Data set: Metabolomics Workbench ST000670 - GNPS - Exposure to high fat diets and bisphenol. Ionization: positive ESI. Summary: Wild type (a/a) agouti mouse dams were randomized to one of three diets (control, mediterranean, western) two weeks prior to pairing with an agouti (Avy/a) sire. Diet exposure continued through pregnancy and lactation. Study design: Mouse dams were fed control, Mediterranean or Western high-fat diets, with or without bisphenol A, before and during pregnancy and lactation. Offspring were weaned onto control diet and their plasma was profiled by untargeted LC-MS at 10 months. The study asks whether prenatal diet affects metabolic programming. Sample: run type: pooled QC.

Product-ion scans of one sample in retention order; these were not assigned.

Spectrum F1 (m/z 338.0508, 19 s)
4-15% at m/z 71.0332; 285.0326; 302.0162.
50-100% at m/z 177.0324; 179.0294.

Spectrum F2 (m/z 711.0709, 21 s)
4-15% at m/z 177.0434; 283.0499; 393.0504; 442.0598.
15-50% at m/z 285.0471; 340.0479; 391.0538; 444.0576; 446.0540; 497.0605; 499.0573; 711.0693.
50-100% at m/z 336.0537; 338.0510.

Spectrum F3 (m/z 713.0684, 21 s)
4-15% at m/z 179.0400; 283.0497; 285.0460; 342.0426; 391.0551; 448.0536; 499.0548.
15-50% at m/z 177.0429; 336.0535; 444.0558; 446.0518; 713.0657.
50-100% at m/z 338.0501; 340.0468.

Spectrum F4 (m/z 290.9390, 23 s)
4-15% at m/z 112.8955; 114.8901; 116.8889; 135.0012; 192.9973; 208.9765; 209.0570; 230.8638; 290.9392.
15-50% at m/z 209.0123.
50-100% at m/z 150.9758; 202.9690; 203.0522.

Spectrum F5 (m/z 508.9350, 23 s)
15-50% at m/z 112.8952; 114.8932; 136.9380; 268.8322; 284.9712; 292.8752; 310.8452; 312.8443; 426.9312; 427.1232.
50-100% at m/z 262.9247; 270.8289; 426.7615; 508.9299.

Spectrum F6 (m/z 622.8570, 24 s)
15-50% at m/z 114.8931; 136.9402; 218.9429; 292.8747; 300.9449; 316.9208; 442.9053; 490.8280; 524.9057; 540.8790; 588.8010.
50-100% at m/z 278.8992; 294.8725; 458.8774.

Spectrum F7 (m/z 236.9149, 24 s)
15-50% at m/z 136.9315.
50-100% at m/z 138.9294.

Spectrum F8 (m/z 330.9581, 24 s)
4-15% at m/z 136.9386; 150.9777; 237.1192; 243.0613; 248.9593; 249.0533; 249.0810; 268.9982; 269.0443; 287.0538; 305.0693.
15-50% at m/z 330.9569.
50-100% at m/z 166.9503; 186.9952.

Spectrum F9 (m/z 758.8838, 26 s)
4-15% at m/z 136.9392; 218.9432; 234.9166; 300.9460; 398.9288; 480.9281; 562.9301; 660.9059.
15-50% at m/z 316.9198; 496.9024; 578.9041; 594.8754; 758.8781.
50-100% at m/z 687.2650.

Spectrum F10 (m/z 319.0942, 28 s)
0-4% at m/z 234.9170; 236.9109; 301.1198; 301.1644; 317.0560; 317.0893.
4-15% at m/z 136.9403; 220.9419; 274.9077; 316.9189; 317.1350.
15-50% at m/z 138.9376; 218.9439.
50-100% at m/z 319.0941.

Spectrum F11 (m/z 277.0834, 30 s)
0-4% at m/z 96.9244; 155.0603; 157.0465; 179.1080; 217.0758; 219.1341; 260.1660.
4-15% at m/z 105.0736; 112.8976.
50-100% at m/z 277.0838.

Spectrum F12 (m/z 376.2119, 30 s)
4-15% at m/z 209.1340; 373.2479.
15-50% at m/z 161.0975; 294.9266; 346.0184; 373.1398; 373.2732.
50-100% at m/z 135.0792; 191.1056; 209.1152; 355.2618; 373.1675; 373.2138; 376.2093.

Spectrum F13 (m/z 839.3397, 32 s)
4-15% at m/z 839.3405.
50-100% at m/z 425.1365; 453.1672.

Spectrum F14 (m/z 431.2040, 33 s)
4-15% at m/z 135.0793; 281.1364; 297.1323; 431.2059.
15-50% at m/z 119.0857; 133.0644.
50-100% at m/z 415.2117.

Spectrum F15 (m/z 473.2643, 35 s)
15-50% at m/z 59.0629.
50-100% at m/z 437.1937; 473.2645.

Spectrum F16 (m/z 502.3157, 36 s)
0-4% at m/z 88.0764; 415.2109.
4-15% at m/z 473.2633.
50-100% at m/z 88.1136; 502.3155.

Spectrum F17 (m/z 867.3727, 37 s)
4-15% at m/z 451.7228; 454.0579; 454.0778; 454.2431; 454.3797; 454.4095; 455.0563.
15-50% at m/z 454.5542; 454.7212; 454.8802; 867.3661.
50-100% at m/z 453.1659.

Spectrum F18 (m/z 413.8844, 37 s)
4-15% at m/z 115.0536; 133.0657; 187.1085; 396.3035; 397.1750; 397.2473; 397.3213.
15-50% at m/z 119.0841; 263.1026; 263.1268.
50-100% at m/z 397.1989.

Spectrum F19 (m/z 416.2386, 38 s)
4-15% at m/z 135.0797.
50-100% at m/z 119.0858; 120.0890.

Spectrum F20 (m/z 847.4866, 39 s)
4-15% at m/z 119.0857; 120.0887; 135.0802; 281.1381.
15-50% at m/z 432.2367; 433.2413.
50-100% at m/z 415.2102; 416.2144.

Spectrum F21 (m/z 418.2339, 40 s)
4-15% at m/z 122.0950; 133.0638; 135.0788; 136.0831; 137.0872; 267.1219.
15-50% at m/z 121.0919.
50-100% at m/z 119.0852; 120.0883.

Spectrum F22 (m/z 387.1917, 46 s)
4-15% at m/z 231.0792; 275.0679; 313.1201.
15-50% at m/z 175.0151; 314.1232; 370.1859.
50-100% at m/z 331.1307; 387.1937.

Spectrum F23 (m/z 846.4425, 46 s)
4-15% at m/z 119.0858; 281.1385; 846.4437.
15-50% at m/z 432.2385.
50-100% at m/z 415.2114.

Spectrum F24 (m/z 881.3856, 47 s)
4-15% at m/z 119.0851; 281.1374; 432.2383.
15-50% at m/z 453.1676; 881.3886.
50-100% at m/z 415.2113; 467.1833.

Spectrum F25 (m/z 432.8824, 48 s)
4-15% at m/z 107.0858; 133.0650; 136.0833; 281.1378; 282.1414; 313.1189; 369.1824.
15-50% at m/z 120.0889; 135.0804; 415.2108.
50-100% at m/z 119.0859; 416.2151.

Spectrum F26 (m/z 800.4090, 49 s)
4-15% at m/z 119.0852; 281.1378; 313.1194; 676.2334.
15-50% at m/z 386.2072; 432.2363; 557.1624; 800.4108.
50-100% at m/z 369.1812; 415.2109; 616.1738.

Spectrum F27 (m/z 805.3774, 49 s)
4-15% at m/z 369.1818; 391.1640; 415.2106.
15-50% at m/z 805.3654.
50-100% at m/z 437.1930.

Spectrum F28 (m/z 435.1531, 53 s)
0-4% at m/z 136.0836; 398.2054.
4-15% at m/z 120.0886; 133.0650; 135.0798; 281.1358; 418.2201.
15-50% at m/z 119.0854; 415.2111.
50-100% at m/z 435.1562.

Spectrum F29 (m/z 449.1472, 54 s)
4-15% at m/z 198.9914; 260.9929; 311.1181; 423.2353; 431.8913; 435.1546; 440.2045; 440.2682; 440.3338.
15-50% at m/z 337.0238.
50-100% at m/z 393.0857; 449.1496.

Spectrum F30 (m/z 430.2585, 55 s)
4-15% at m/z 242.2469; 279.1228; 385.2009; 413.1960.
15-50% at m/z 290.2694; 430.2584.
50-100% at m/z 133.0645; 251.1282.

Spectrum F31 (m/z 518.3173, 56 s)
0-4% at m/z 135.0808; 281.1371; 500.3125; 501.3413.
4-15% at m/z 119.0857; 501.2159; 501.2849.
15-50% at m/z 415.2122; 486.2968.
50-100% at m/z 184.0730; 518.3234.

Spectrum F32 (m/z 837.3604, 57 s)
4-15% at m/z 260.9921; 522.2370; 837.3721.
15-50% at m/z 337.0233; 423.1566.
50-100% at m/z 393.0858; 449.1483; 453.1656.

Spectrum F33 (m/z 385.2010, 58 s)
4-15% at m/z 186.9983; 385.2041.
15-50% at m/z 251.1266; 299.2580.
50-100% at m/z 133.0647.

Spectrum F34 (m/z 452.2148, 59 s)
4-15% at m/z 135.0820; 351.0939; 381.3078; 396.1082; 407.1546; 423.1552; 442.3407.
15-50% at m/z 119.0853; 263.1264; 397.2000; 435.1741; 452.2111.
50-100% at m/z 442.2583.

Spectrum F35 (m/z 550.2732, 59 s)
0-4% at m/z 265.1097; 327.2014; 337.0187; 385.1639.
4-15% at m/z 393.0906; 449.1469; 477.1734; 484.3418; 484.3823; 494.2019; 505.2216; 515.3698.
15-50% at m/z 484.3041.
50-100% at m/z 550.2719.

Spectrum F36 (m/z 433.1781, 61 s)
4-15% at m/z 133.0640; 136.0838; 281.1383; 282.1418; 392.1667; 433.1758.
15-50% at m/z 119.0856; 120.0888; 135.0801.
50-100% at m/z 416.2154.

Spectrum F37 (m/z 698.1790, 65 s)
4-15% at m/z 521.1392; 572.4379; 594.1683; 638.1592.
15-50% at m/z 698.1798.
50-100% at m/z 656.1696.

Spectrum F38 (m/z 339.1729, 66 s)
4-15% at m/z 177.0029; 339.1719.
15-50% at m/z 227.0429; 283.1050.
50-100% at m/z 321.2403.

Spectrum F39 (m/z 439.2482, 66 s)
4-15% at m/z 159.1173; 239.1562; 261.1172; 313.2303; 321.2403; 337.1823; 355.1157; 372.2000; 372.2792; 372.3376; 386.3259; 439.2547.
15-50% at m/z 119.0842.
50-100% at m/z 372.3109.

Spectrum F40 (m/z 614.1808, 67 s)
4-15% at m/z 550.3270; 555.1671.
50-100% at m/z 184.0721; 568.3371; 614.1801.

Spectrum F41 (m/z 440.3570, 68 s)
4-15% at m/z 133.0854; 135.0786; 263.1254; 264.1330; 283.1747; 397.2003; 423.3317.
15-50% at m/z 398.2037; 440.3575.
50-100% at m/z 398.3254.

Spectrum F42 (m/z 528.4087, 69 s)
4-15% at m/z 124.9990; 387.2810; 502.3286; 511.3829.
15-50% at m/z 528.4093.
50-100% at m/z 184.0728; 520.3383.

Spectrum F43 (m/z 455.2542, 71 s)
4-15% at m/z 233.1875; 277.2105; 355.2111; 401.3390; 427.2115.
15-50% at m/z 59.0618; 165.0893; 399.2495; 435.1605; 455.2566.
50-100% at m/z 315.1786; 427.2998; 444.3281.

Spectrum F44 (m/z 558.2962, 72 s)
0-4% at m/z 162.9546; 337.2714; 457.2278; 508.2764; 526.3479.
4-15% at m/z 516.3049.
15-50% at m/z 385.2717; 499.2183; 526.2892.
50-100% at m/z 558.2928.

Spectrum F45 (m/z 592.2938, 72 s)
4-15% at m/z 385.2727; 407.2549; 533.2497; 582.2943.
50-100% at m/z 531.2454; 590.3201.

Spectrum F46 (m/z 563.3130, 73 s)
4-15% at m/z 125.0001; 526.3268.
15-50% at m/z 544.3362.
50-100% at m/z 184.0736.

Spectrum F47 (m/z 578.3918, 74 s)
4-15% at m/z 185.0756; 186.0785; 552.3333; 566.3230; 578.3927.
15-50% at m/z 184.0731.
50-100% at m/z 520.3396; 570.3439.

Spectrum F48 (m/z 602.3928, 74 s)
4-15% at m/z 526.3290; 570.3430; 602.3902.
15-50% at m/z 184.0728; 520.3373.
50-100% at m/z 544.3388.

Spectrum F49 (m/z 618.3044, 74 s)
4-15% at m/z 502.2586; 520.3328; 526.3274; 558.2883; 559.1684; 602.3257; 602.3944.
15-50% at m/z 184.0726.
50-100% at m/z 544.3373; 618.3076.

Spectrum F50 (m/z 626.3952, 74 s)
4-15% at m/z 184.0723; 502.2608; 550.3268; 558.2875; 559.1675; 626.3911.
15-50% at m/z 544.3350; 618.1780; 618.3058.
50-100% at m/z 568.3380.

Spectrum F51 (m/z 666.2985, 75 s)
4-15% at m/z 367.1931; 497.1976; 503.1851; 523.2164; 550.2590; 568.3393; 626.3271; 642.4858.
15-50% at m/z 343.1949; 526.2615; 582.2849; 606.2816.
50-100% at m/z 642.3075; 666.3065.

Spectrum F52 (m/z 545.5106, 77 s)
4-15% at m/z 86.0975; 105.1106; 124.9996; 543.6000.
15-50% at m/z 104.1079; 185.0761.
50-100% at m/z 184.0731; 527.3321.

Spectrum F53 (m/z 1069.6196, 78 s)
4-15% at m/z 550.3295.
15-50% at m/z 184.0731; 568.3387.
50-100% at m/z 544.3395; 1069.6255.

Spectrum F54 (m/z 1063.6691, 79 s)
0-4% at m/z 184.0734; 502.3291; 526.3297; 623.4400; 647.4398; 1039.6726; 1060.2560.
4-15% at m/z 544.3406.
15-50% at m/z 520.3403.
50-100% at m/z 1063.6697.

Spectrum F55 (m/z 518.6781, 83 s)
4-15% at m/z 104.1078; 460.2458; 500.3078; 502.3245; 516.2361; 516.6661.
15-50% at m/z 146.9802; 184.0723; 473.1960.
50-100% at m/z 313.2714; 459.2472.

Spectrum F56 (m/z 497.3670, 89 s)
4-15% at m/z 479.3317.
15-50% at m/z 185.0762.
50-100% at m/z 184.0733.

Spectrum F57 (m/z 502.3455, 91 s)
0-4% at m/z 121.0661; 133.0854; 165.0911; 247.2050; 319.2816; 330.2797.
4-15% at m/z 291.2319; 313.2740; 359.2057; 484.2825.
15-50% at m/z 361.2735; 443.2739; 485.3463.
50-100% at m/z 502.3526.

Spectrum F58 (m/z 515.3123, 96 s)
4-15% at m/z 313.2733; 449.1955; 475.2063; 478.2597; 495.3911.
15-50% at m/z 104.1071; 327.2013; 478.3289; 515.3123.
50-100% at m/z 512.4149.

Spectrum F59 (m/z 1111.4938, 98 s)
4-15% at m/z 459.2479; 616.1726.
15-50% at m/z 518.3219.
50-100% at m/z 1013.6548.

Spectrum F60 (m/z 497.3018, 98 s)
4-15% at m/z 86.0977; 105.1108; 124.9998; 314.2774; 495.7570.
15-50% at m/z 104.1078; 185.0760.
50-100% at m/z 184.0731; 479.3326.
